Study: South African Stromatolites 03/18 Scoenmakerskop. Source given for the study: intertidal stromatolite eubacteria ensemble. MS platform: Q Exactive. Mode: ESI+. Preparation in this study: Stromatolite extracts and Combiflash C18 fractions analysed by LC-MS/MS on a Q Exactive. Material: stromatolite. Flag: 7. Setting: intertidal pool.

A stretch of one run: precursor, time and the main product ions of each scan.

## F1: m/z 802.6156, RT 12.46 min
```
91.9040/63
114.0888/35
122.0575/33
140.0683/769
256.2077/29
377.3055/63
417.2990/272
552.7076/31
681.5428/999
685.5383/87
715.5526/240
717.4300/32
740.6143/117
802.6190/603
```

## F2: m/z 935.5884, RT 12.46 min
```
437.2356/81
451.2537/160
465.2278/96
475.2131/74
519.2390/172
536.2400/139
537.2521/122
551.2664/577
553.2830/157
597.2736/91
639.2819/632
657.2936/162
830.5745/75
935.5901/999
```

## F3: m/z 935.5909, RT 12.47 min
```
451.2538/172
475.2167/83
479.2456/72
509.2582/66
519.2389/213
536.2416/145
537.2505/149
551.2665/679
553.2808/156
597.2727/86
639.2822/693
657.2906/183
830.5666/85
935.5896/999
```

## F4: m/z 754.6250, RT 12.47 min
```
81.0704/26
84.0813/19
118.0863/170
216.1240/32
236.1517/24
252.1443/639
428.3782/23
454.3898/36
472.3635/133
490.3740/181
498.3801/142
516.3904/282
667.4951/26
754.6215/999
```

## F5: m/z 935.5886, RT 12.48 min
```
423.2204/72
437.2356/76
451.2555/174
479.2434/88
519.2398/236
536.2411/164
537.2505/108
551.2651/625
553.2808/181
597.2744/82
639.2813/791
657.2955/154
830.5730/92
935.5888/999
```

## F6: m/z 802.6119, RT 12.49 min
```
83.0854/40
91.9031/127
140.0683/773
306.7355/44
361.9197/48
377.3055/56
417.2996/266
681.5442/999
685.5379/66
699.5577/60
715.5574/286
740.6169/116
802.6186/794
```

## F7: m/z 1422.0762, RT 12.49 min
```
385.2849/27
508.3992/33
511.2487/119
513.2266/27
537.2261/946
555.2371/230
569.2444/36
571.2324/28
581.2156/332
587.2632/197
613.2396/123
631.2542/541
810.4354/31
909.5506/999
```

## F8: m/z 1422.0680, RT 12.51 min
```
91.9046/48
115.0092/27
252.3118/26
339.1179/27
511.2468/105
537.2260/959
555.2365/202
569.2484/54
581.2151/323
587.2637/217
613.2418/157
631.2534/515
909.5499/999
1120.0045/26
```

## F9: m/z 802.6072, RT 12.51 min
```
105.1254/48
140.0682/692
228.0577/50
308.9289/54
413.4044/52
417.2984/288
570.8051/66
681.5432/999
685.5397/70
715.5507/283
740.6186/140
742.8785/57
```

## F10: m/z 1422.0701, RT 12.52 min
```
512.2532/103
537.2265/869
538.2289/587
555.2393/314
556.2374/130
581.2182/324
582.2201/192
587.2634/200
588.2679/128
613.2432/134
631.2539/395
632.2574/410
909.5483/596
910.5546/999
```

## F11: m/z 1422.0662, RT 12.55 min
```
91.9065/63
511.2469/82
537.1465/67
537.2264/999
555.2339/241
581.2180/287
587.2647/221
613.2423/116
631.2532/548
909.3819/73
909.5511/893
956.6663/50
1251.2618/46
1307.3301/49
```

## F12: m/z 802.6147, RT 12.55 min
```
114.0895/48
140.0683/718
326.7017/31
377.3054/54
417.2977/256
464.0285/32
681.5436/999
685.5372/72
699.5518/55
715.5536/225
718.6392/34
723.2446/37
740.6140/118
802.6204/612
```

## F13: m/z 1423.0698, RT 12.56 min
```
512.2485/80
537.2263/999
538.2288/574
555.2346/220
581.2138/238
582.2164/187
587.2625/215
588.2667/95
613.2435/95
631.2565/380
632.2545/440
909.5482/513
910.5544/906
1158.7690/80
```

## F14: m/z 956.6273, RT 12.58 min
```
135.1308/22
392.2261/21
518.2961/37
531.2625/46
546.2852/149
548.2672/30
590.2760/85
591.3201/77
604.2921/120
618.3087/408
619.3157/999
678.3298/194
897.6119/221
956.6262/654
```

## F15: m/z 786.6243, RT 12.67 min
```
81.0700/23
83.0857/35
85.0287/35
97.1013/34
113.0598/70
184.0734/54
339.2898/178
395.3159/42
417.2982/119
430.3310/35
589.5554/82
699.5536/999
712.5855/195
786.6216/652
```

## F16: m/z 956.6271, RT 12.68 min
```
518.2932/22
531.2620/35
546.2862/130
590.2764/56
591.3215/88
604.2915/77
618.3079/443
619.3156/999
678.3290/251
897.6127/240
956.6274/669
```

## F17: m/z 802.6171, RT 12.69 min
```
91.9037/28
114.0888/26
122.0576/24
140.0683/732
377.3073/58
399.2895/37
417.2978/304
653.5504/24
681.5437/999
685.5364/86
699.5532/42
715.5527/265
740.6172/116
802.6183/626
```

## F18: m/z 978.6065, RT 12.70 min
```
190.8783/53
497.2306/59
567.2571/85
568.2684/172
601.5992/46
622.2776/49
626.2673/55
640.2911/390
641.2984/296
668.2786/51
700.3113/999
747.7885/54
930.9778/50
978.6117/395
```

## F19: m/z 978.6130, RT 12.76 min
```
91.8998/44
91.9051/95
160.0565/40
228.7805/40
371.7545/41
497.2332/113
567.2593/96
568.2699/170
606.2928/56
622.2817/96
640.2858/370
641.2952/244
700.3116/999
978.6042/444
```

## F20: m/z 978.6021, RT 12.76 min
```
150.9059/52
252.2465/48
384.7106/51
497.2298/75
568.2676/222
622.2858/59
640.2919/385
641.3004/316
696.0519/54
700.3107/999
878.5847/57
978.6054/487
```

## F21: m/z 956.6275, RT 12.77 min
```
518.2955/24
531.2643/44
546.2861/140
590.2780/55
591.3218/95
604.2917/82
618.3079/460
619.3156/999
678.3298/243
897.6122/271
956.6277/716
```

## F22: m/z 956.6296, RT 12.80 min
```
518.2927/32
531.2604/34
546.2858/130
548.2659/23
590.2759/50
591.3212/94
604.2922/83
618.3081/458
619.3156/999
678.3292/267
897.6122/243
956.6285/729
```

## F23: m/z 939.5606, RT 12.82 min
```
497.2330/134
501.2261/351
515.2418/136
525.2256/102
529.2578/61
557.2523/337
567.2377/53
573.2474/999
574.2554/132
585.2480/59
601.2426/83
629.2371/579
661.2635/482
939.5605/722
```

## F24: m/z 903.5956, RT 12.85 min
```
465.2298/84
479.2438/449
480.2522/43
491.2449/41
493.2604/85
507.2750/49
519.2387/41
537.2497/95
551.2657/327
552.2722/281
565.2847/281
624.2974/200
625.3043/788
903.5967/999
```

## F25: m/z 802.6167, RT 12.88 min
```
122.0577/37
140.0683/686
377.3055/63
399.2863/25
417.2975/235
681.5431/999
685.5374/62
699.5529/32
715.5513/234
740.6166/112
802.6178/579
```

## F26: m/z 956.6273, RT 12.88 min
```
503.2650/33
531.2679/23
532.2715/24
546.2861/188
548.2688/39
590.2789/68
591.3201/94
604.2923/98
618.3079/479
619.3160/999
678.3284/238
897.6134/261
956.6273/797
```

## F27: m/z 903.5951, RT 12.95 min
```
465.2307/67
479.2443/507
491.2466/59
493.2585/81
519.2375/56
537.2488/71
547.2329/90
551.2650/336
552.2732/302
565.2842/304
607.2542/123
624.2963/220
625.3034/845
903.5959/999
```

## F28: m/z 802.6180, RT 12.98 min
```
95.0857/44
140.0683/710
313.2752/52
339.2898/74
341.3050/77
377.3061/72
399.2875/39
417.2976/271
605.5511/80
681.5434/999
685.5370/74
715.5499/254
740.6181/117
802.6181/600
```

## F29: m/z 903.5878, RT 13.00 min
```
465.2297/77
479.2444/426
493.2589/63
519.2399/126
537.2534/78
547.2341/362
551.2649/347
552.2744/272
565.2854/259
575.2357/81
607.2563/525
624.2963/219
625.3037/793
903.5956/999
```

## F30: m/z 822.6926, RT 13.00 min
```
83.0857/24
144.1020/73
236.1493/384
482.3842/183
500.3944/325
558.0364/20
636.4841/20
754.5887/50
764.6403/999
790.6149/23
812.2688/21
```

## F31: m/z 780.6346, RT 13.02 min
```
95.0856/17
100.0758/27
118.0864/175
160.0968/25
178.1085/14
216.1233/28
236.1494/29
252.1444/586
436.3788/25
454.3886/60
498.3791/250
516.3896/416
693.5089/29
780.6295/999
```

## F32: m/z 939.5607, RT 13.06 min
```
91.9051/32
501.2262/36
525.2264/39
553.2208/999
554.2288/49
557.2517/56
573.2478/114
585.2502/212
617.2733/62
629.2360/251
661.2673/135
939.5583/163
```

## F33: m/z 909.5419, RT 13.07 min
```
261.2208/45
398.7898/45
454.7308/54
533.2544/67
537.2225/264
539.2437/218
555.2330/128
581.2192/276
587.2635/71
599.1929/104
631.2541/477
909.5496/999
```

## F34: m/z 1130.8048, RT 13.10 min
```
91.9031/36
259.0790/36
288.8341/25
415.1580/210
433.1699/111
796.5153/57
907.2183/27
1130.8036/999
```

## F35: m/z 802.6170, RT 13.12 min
```
95.0857/27
122.0579/30
140.0682/724
339.2915/31
341.3044/46
377.3045/71
417.2977/264
605.5500/35
681.5430/999
685.5376/86
699.5582/31
715.5508/253
740.6153/116
802.6171/611
```

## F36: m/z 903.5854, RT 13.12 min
```
465.2326/104
479.2447/460
492.2148/59
493.2551/59
503.2472/92
531.2433/90
537.2504/134
551.2661/326
552.2742/344
565.2678/303
566.2496/120
624.2977/219
625.3041/867
903.5886/999
```

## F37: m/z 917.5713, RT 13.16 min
```
479.2436/64
519.2380/126
536.2427/82
537.2512/145
547.2346/228
551.2663/999
552.2719/138
565.2453/77
607.2554/262
621.2723/101
638.2714/84
639.2812/759
885.5485/84
917.5618/390
```

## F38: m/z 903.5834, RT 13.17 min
```
465.2274/93
479.2450/434
503.2471/113
531.2417/106
533.2526/60
537.2500/161
551.2654/330
552.2742/269
565.2561/291
566.2503/161
591.2592/60
624.2960/216
625.3038/780
903.5865/999
```

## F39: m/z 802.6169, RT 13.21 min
```
114.0891/22
122.0578/31
140.0682/738
377.3048/55
399.2870/34
417.2973/283
436.3787/21
681.5432/999
685.5338/76
699.5515/36
715.5510/253
740.6148/120
758.6262/21
802.6175/602
```

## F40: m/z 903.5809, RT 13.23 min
```
465.2290/93
479.2450/425
503.2440/90
531.2419/199
537.2483/174
551.2656/365
552.2745/296
565.2524/305
566.2516/215
591.2617/157
608.2603/79
624.2935/189
625.3031/773
903.5895/999
```

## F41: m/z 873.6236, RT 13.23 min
```
94.9076/26
245.8613/29
467.4784/28
521.2880/42
522.4103/34
551.2565/139
567.3374/61
594.3217/275
595.3295/999
873.6245/750
```

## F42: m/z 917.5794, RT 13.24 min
```
91.9058/91
451.2510/106
519.2437/193
536.2400/140
537.2492/129
551.2658/768
561.2451/163
565.2444/105
589.2460/185
621.2729/546
623.2485/91
638.2689/118
639.2827/999
917.5703/510
```

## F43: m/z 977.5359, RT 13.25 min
```
91.9039/120
537.2261/314
555.2396/218
575.2076/112
581.2169/580
587.2654/139
593.2128/427
613.2470/153
631.2534/890
871.5099/340
900.5785/76
901.5238/72
909.5517/999
931.5292/120
```

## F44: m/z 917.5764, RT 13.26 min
```
519.2416/147
536.2394/133
537.2527/98
545.2531/94
551.2667/754
561.2501/291
565.2414/140
589.2434/225
621.2726/893
623.2487/194
638.2675/108
639.2817/999
899.5599/106
917.5734/574
```

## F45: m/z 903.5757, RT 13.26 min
```
91.9061/80
465.2301/72
479.2454/442
480.2541/72
503.2440/70
531.2398/168
537.2457/73
551.2634/414
552.2698/308
565.2604/392
566.2546/161
591.2573/182
624.2997/251
625.3044/999
```

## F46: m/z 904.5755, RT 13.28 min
```
91.9035/105
479.2437/73
480.2474/78
505.2200/159
519.2382/146
521.2529/134
549.2519/107
552.2728/67
565.2450/789
566.2557/126
593.2443/74
597.2693/93
625.2654/999
626.3027/203
```

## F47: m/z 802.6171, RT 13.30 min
```
91.9040/23
122.0576/25
140.0683/667
377.3062/61
399.2878/32
417.2982/258
681.5435/999
685.5416/95
715.5496/256
728.6119/24
740.6139/144
802.6177/667
```

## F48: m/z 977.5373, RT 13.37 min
```
152.0109/67
459.3311/73
535.6882/79
537.2251/374
555.2363/263
575.2047/87
581.2169/526
587.2621/143
593.2130/235
613.2402/120
631.2540/999
751.6334/78
871.5135/278
909.5477/817
```

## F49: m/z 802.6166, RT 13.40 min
```
114.0889/23
122.0579/23
140.0683/697
377.3057/67
417.2983/263
622.6147/47
681.5436/999
685.5393/79
699.5496/30
715.5500/251
740.6169/113
758.6229/26
802.6177/660
```

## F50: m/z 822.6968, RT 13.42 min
```
144.1021/70
146.0927/20
208.1720/21
236.1496/465
237.1538/22
482.3859/189
500.3965/320
581.4372/26
668.9126/22
764.6404/999
790.6119/57
```

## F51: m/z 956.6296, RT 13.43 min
```
465.3040/29
531.2631/37
546.2900/146
548.2601/32
590.2775/49
591.3188/96
604.2922/101
618.2172/40
618.3083/408
619.3157/999
678.3292/330
809.7772/37
897.6126/354
956.6288/699
```

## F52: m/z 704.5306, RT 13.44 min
```
85.0283/31
91.9021/32
91.9073/28
113.0592/70
129.1023/112
363.2507/44
375.2463/56
563.5082/87
601.4724/53
617.4680/999
617.5479/352
630.4921/239
630.5776/145
704.5351/617
```

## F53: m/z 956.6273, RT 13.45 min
```
518.2939/21
531.2690/32
546.2853/125
548.2710/22
590.2789/46
591.3243/94
604.2933/91
618.3091/380
619.3158/999
678.3284/278
897.6122/277
956.6276/642
```

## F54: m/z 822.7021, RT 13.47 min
```
81.0705/36
102.0378/30
129.8777/24
144.1022/79
162.1131/43
202.2542/26
236.1494/535
354.0247/29
482.3835/276
500.3949/405
761.2235/26
764.6403/999
790.6082/62
```

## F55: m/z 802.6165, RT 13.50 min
```
122.0579/29
140.0683/736
377.3051/53
399.2869/30
417.2983/284
622.6126/39
681.5433/999
685.5418/73
699.5530/38
715.5502/281
740.6163/128
743.5461/23
758.6173/27
802.6162/668
```

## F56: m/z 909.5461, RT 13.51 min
```
91.9020/46
91.9070/40
129.9664/33
196.0306/35
300.7172/30
512.2208/63
537.2263/127
555.2364/999
581.2151/211
587.2632/55
613.2365/47
631.2540/383
758.8575/33
909.5477/514
```

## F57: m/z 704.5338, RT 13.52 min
```
85.0282/34
95.0849/27
113.0593/83
115.0864/48
129.1017/80
363.2512/29
377.2652/31
563.5051/97
601.4731/52
617.4698/999
617.5493/318
630.4876/184
630.5777/187
704.5386/617
```

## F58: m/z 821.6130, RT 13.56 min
```
76.9090/25
96.8969/23
236.1500/110
237.1517/48
272.3047/27
355.1688/28
406.7093/28
501.3978/36
523.3260/167
525.3667/33
539.3572/80
642.1694/32
789.6104/236
821.6127/999
```

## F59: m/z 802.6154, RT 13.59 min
```
140.0683/700
377.3058/50
417.2975/257
450.2383/28
524.2764/24
681.5435/999
685.5368/62
699.5539/37
715.5493/280
740.6203/117
802.6173/685
```

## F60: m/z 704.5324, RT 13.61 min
```
85.0283/41
113.0597/73
115.0864/23
129.1014/46
375.2481/51
377.2650/31
389.2637/39
563.5033/86
601.4794/33
617.4689/999
617.5487/274
630.4911/236
630.5786/137
704.5370/662
```

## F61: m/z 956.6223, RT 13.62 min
```
459.0446/40
546.2878/114
576.3059/41
590.2756/40
591.3198/116
604.2923/95
618.3098/366
619.3151/999
678.3304/256
735.0136/41
797.2968/36
897.6131/248
948.1740/55
956.6250/599
```

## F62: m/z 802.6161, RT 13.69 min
```
122.0561/31
140.0683/691
184.0732/29
377.3065/49
399.2858/27
417.2979/259
436.3770/23
681.5432/999
685.5368/91
699.5552/43
715.5494/261
740.6160/128
758.6259/24
802.6174/692
```

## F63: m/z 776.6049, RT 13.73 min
```
86.0965/72
90.9768/68
124.9998/52
140.0682/455
167.9797/53
181.9957/64
184.0735/999
232.8954/52
236.1493/59
417.2949/52
655.5279/696
689.5234/212
714.6004/62
776.6066/478
```

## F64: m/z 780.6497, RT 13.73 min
```
86.0967/37
95.0854/43
100.0758/38
118.0864/267
160.0972/49
178.1079/38
184.0736/312
216.1241/38
252.1444/999
436.3807/54
454.3889/98
498.3792/373
516.3896/725
693.5089/65
```

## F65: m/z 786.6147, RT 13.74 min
```
86.0965/89
124.9997/48
184.0735/999
417.2975/32
699.5536/272
712.5834/55
786.6203/208
```
